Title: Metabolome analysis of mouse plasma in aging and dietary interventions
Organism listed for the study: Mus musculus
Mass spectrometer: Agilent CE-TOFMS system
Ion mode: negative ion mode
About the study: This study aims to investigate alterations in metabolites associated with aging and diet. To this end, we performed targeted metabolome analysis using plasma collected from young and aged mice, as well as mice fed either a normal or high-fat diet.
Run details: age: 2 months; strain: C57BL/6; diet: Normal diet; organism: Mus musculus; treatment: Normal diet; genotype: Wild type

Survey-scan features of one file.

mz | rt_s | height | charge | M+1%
118.438 | 1492 | 1.9e3 | - | -
118.983 | 1492 | 1.7e3 | - | -
92.504 | 1492 | 1.6e3 | - | -
61.710 | 1493 | 1.6e3 | - | -
60.836 | 1494 | 2.8e3 | - | -
61.108 | 1494 | 2.8e3 | - | -
120.914 | 1494 | 2.7e3 | - | -
61.619 | 1495 | 1.7e3 | - | -
60.464 | 1496 | 4.3e3 | - | -
58.919 | 1496 | 4.2e3 | - | -
120.542 | 1496 | 3.9e3 | - | -
118.933 | 1496 | 2.0e3 | - | -
682.028 | 1496 | 1.9e3 | - | -
58.771 | 1498 | 4.3e3 | - | -
60.401 | 1498 | 4.8e3 | - | -
60.963 | 1498 | 2.6e3 | - | -
118.426 | 1498 | 2.1e3 | - | -
58.856 | 1499 | 4.4e3 | - | -
92.132 | 1500 | 8.0e3 | - | -
94.016 | 1500 | 3.8e3 | - | -
134.043 | 1500 | 2.4e3 | - | -
118.141 | 1500 | 2.1e3 | - | -
119.809 | 1501 | 1.0e4 | - | -
194.983 | 1501 | 1.6e3 | - | -
106.025 | 1502 | 1.7e3 | - | -
60.121 | 1502 | 9.5e3 | - | -
58.874 | 1503 | 4.2e3 | - | -
60.863 | 1503 | 3.0e3 | - | -
59.886 | 1504 | 8.7e3 | - | -
194.988 | 1504 | 1.7e3 | - | -
60.690 | 1504 | 3.5e3 | - | -
61.536 | 1504 | 1.8e3 | - | -
96.973 | 1504 | 1.5e3 | - | -
119.745 | 1505 | 1.1e4 | - | -
60.166 | 1505 | 7.2e3 | - | -
92.403 | 1505 | 2.1e3 | - | -
106.021 | 1506 | 1.5e3 | - | -
61.701 | 1506 | 1.6e3 | - | -
682.020 | 1507 | 2.0e3 | - | -
123.989 | 1507 | 2.0e3 | - | -
144.991 | 1507 | 1.5e3 | - | -
60.464 | 1508 | 4.2e3 | - | -
118.299 | 1508 | 2.1e3 | - | -
682.030 | 1508 | 1.8e3 | - | -
61.564 | 1508 | 1.7e3 | - | -
120.741 | 1509 | 3.1e3 | - | -
118.236 | 1509 | 2.1e3 | - | -
118.210 | 1509 | 2.1e3 | - | -
60.709 | 1510 | 3.3e3 | - | -
60.727 | 1510 | 3.2e3 | - | -
61.432 | 1510 | 1.9e3 | - | -
118.869 | 1510 | 1.6e3 | - | -
58.789 | 1510 | 4.5e3 | - | -
60.763 | 1510 | 3.1e3 | - | -
118.927 | 1510 | 1.9e3 | - | -
58.718 | 1511 | 4.3e3 | - | -
62.030 | 1511 | 2.4e3 | - | -
92.369 | 1511 | 2.4e3 | - | -
120.173 | 1512 | 8.3e3 | - | -
92.191 | 1512 | 4.3e3 | - | -
61.172 | 1512 | 2.6e3 | - | -
61.281 | 1512 | 2.2e3 | - | -
75.981 | 1512 | 2.1e3 | - | -
118.521 | 1512 | 2.0e3 | - | -
120.204 | 1513 | 7.7e3 | - | -
117.946 | 1513 | 1.7e3 | - | -
106.021 | 1513 | 1.6e3 | - | -
58.758 | 1514 | 4.5e3 | - | -
194.988 | 1514 | 1.6e3 | - | -
119.936 | 1514 | 7.8e3 | - | -
60.184 | 1514 | 7.0e3 | - | -
118.387 | 1514 | 2.1e3 | - | -
58.905 | 1515 | 4.0e3 | - | -
61.117 | 1515 | 2.7e3 | - | -
59.896 | 1516 | 8.5e3 | - | -
119.898 | 1516 | 8.3e3 | - | -
61.637 | 1516 | 1.7e3 | - | -
144.991 | 1516 | 1.5e3 | - | -
60.088 | 1517 | 1.1e4 | - | -
60.351 | 1518 | 5.3e3 | - | -
61.290 | 1518 | 2.1e3 | - | -
118.274 | 1518 | 2.1e3 | - | -
61.090 | 1518 | 3.5e3 | - | -
120.798 | 1518 | 3.1e3 | - | -
134.047 | 1518 | 2.2e3 | - | -
123.994 | 1518 | 1.9e3 | - | -
118.489 | 1519 | 2.2e3 | - | -
682.021 | 1519 | 1.8e3 | - | -
61.390 | 1520 | 2.0e3 | - | -
77.023 | 1520 | 1.5e3 | - | -
119.962 | 1520 | 7.2e3 | - | -
58.695 | 1520 | 4.2e3 | - | -
120.606 | 1520 | 3.7e3 | - | -
118.927 | 1520 | 1.8e3 | - | -
61.163 | 1521 | 2.4e3 | - | -
61.555 | 1521 | 1.8e3 | - | -
96.973 | 1522 | 1.5e3 | - | -
60.731 | 1522 | 3.3e3 | - | -
134.043 | 1522 | 2.4e3 | - | -
94.018 | 1523 | 3.4e3 | - | -
60.808 | 1523 | 2.9e3 | - | -
118.211 | 1523 | 2.1e3 | - | -
91.036 | 1523 | 2.1e3 | - | -
60.261 | 1524 | 5.9e3 | - | -
682.029 | 1524 | 2.0e3 | - | -
61.208 | 1524 | 2.4e3 | - | -
118.236 | 1524 | 2.2e3 | - | -
59.918 | 1525 | 8.3e3 | - | -
60.518 | 1525 | 4.0e3 | - | -
60.917 | 1525 | 2.7e3 | - | -
106.021 | 1526 | 1.5e3 | - | -
96.969 | 1526 | 1.5e3 | - | -
59.983 | 1527 | 1.3e4 | - | -
92.314 | 1527 | 2.6e3 | - | -
62.028 | 1528 | 2.6e3 | - | -
61.618 | 1528 | 1.8e3 | - | -
120.173 | 1528 | 8.0e3 | - | -
94.018 | 1528 | 3.6e3 | - | -
123.990 | 1528 | 2.1e3 | - | -
194.983 | 1528 | 1.7e3 | - | -
121.637 | 1528 | 1.7e3 | - | -
75.980 | 1529 | 2.1e3 | - | -
120.345 | 1530 | 5.2e3 | - | -
60.763 | 1530 | 3.1e3 | - | -
120.894 | 1530 | 2.8e3 | - | -
60.963 | 1530 | 2.5e3 | - | -
118.317 | 1530 | 2.1e3 | - | -
118.464 | 1530 | 2.0e3 | - | -
92.133 | 1531 | 8.0e3 | - | -
92.162 | 1532 | 7.7e3 | - | -
144.991 | 1532 | 1.5e3 | - | -
118.844 | 1532 | 1.7e3 | - | -
60.365 | 1533 | 5.1e3 | - | -
60.827 | 1533 | 2.8e3 | - | -
120.191 | 1534 | 7.9e3 | - | -
121.599 | 1534 | 1.8e3 | - | -
58.802 | 1535 | 4.5e3 | - | -
92.447 | 1535 | 1.9e3 | - | -
61.322 | 1536 | 2.1e3 | - | -
118.508 | 1536 | 1.9e3 | - | -
59.608 | 1536 | 1.6e4 | - | -
92.146 | 1536 | 8.1e3 | - | -
60.261 | 1536 | 5.8e3 | - | -
120.281 | 1536 | 5.6e3 | - | -
61.126 | 1537 | 2.8e3 | - | -
96.969 | 1537 | 1.7e3 | - | -
92.313 | 1539 | 2.7e3 | - | -
59.653 | 1541 | 1.5e4 | - | -
58.615 | 1541 | 4.1e3 | - | -
120.639 | 1541 | 3.4e3 | - | -
60.143 | 1542 | 7.5e3 | - | -
120.792 | 1542 | 3.0e3 | - | -
118.540 | 1542 | 1.9e3 | - | -
118.965 | 1542 | 1.8e3 | - | -
92.559 | 1542 | 1.5e3 | - | -
121.560 | 1542 | 1.7e3 | - | -
59.979 | 1543 | 1.4e4 | - | -
92.475 | 1543 | 1.7e3 | - | -
119.988 | 1544 | 6.7e3 | - | -
118.400 | 1544 | 2.0e3 | - | -
120.383 | 1544 | 5.1e3 | - | -
60.446 | 1544 | 4.7e3 | - | -
119.777 | 1545 | 1.0e4 | - | -
120.173 | 1546 | 7.8e3 | - | -
61.523 | 1546 | 1.8e3 | - | -
194.984 | 1546 | 1.7e3 | - | -
60.166 | 1547 | 7.2e3 | - | -
58.528 | 1547 | 2.7e3 | - | -
92.133 | 1548 | 8.2e3 | - | -
77.995 | 1548 | 2.7e3 | - | -
59.941 | 1548 | 8.1e3 | - | -
60.532 | 1549 | 4.1e3 | - | -
120.856 | 1549 | 3.0e3 | - | -
123.993 | 1549 | 2.0e3 | - | -
60.202 | 1550 | 6.6e3 | - | -
58.576 | 1552 | 3.3e3 | - | -
92.184 | 1553 | 4.5e3 | - | -
61.090 | 1554 | 3.2e3 | - | -
121.137 | 1554 | 3.0e3 | - | -
61.313 | 1554 | 2.2e3 | - | -
118.933 | 1554 | 2.0e3 | - | -
120.173 | 1556 | 8.0e3 | - | -
60.148 | 1556 | 7.7e3 | - | -
60.356 | 1556 | 5.2e3 | - | -
120.216 | 1557 | 7.7e3 | - | -
60.166 | 1557 | 7.2e3 | - | -
121.227 | 1557 | 2.5e3 | - | -
194.989 | 1557 | 1.6e3 | - | -
120.991 | 1558 | 2.6e3 | - | -
121.727 | 1558 | 1.7e3 | - | -
61.719 | 1558 | 1.6e3 | - | -
61.746 | 1558 | 1.6e3 | - | -
59.979 | 1558 | 1.3e4 | - | -
60.383 | 1558 | 4.8e3 | - | -
61.792 | 1558 | 1.6e3 | - | -
77.023 | 1558 | 1.5e3 | - | -
120.370 | 1559 | 5.0e3 | - | -
123.993 | 1559 | 2.1e3 | - | -
121.560 | 1559 | 1.8e3 | - | -
696.026 | 1559 | 1.5e3 | - | -
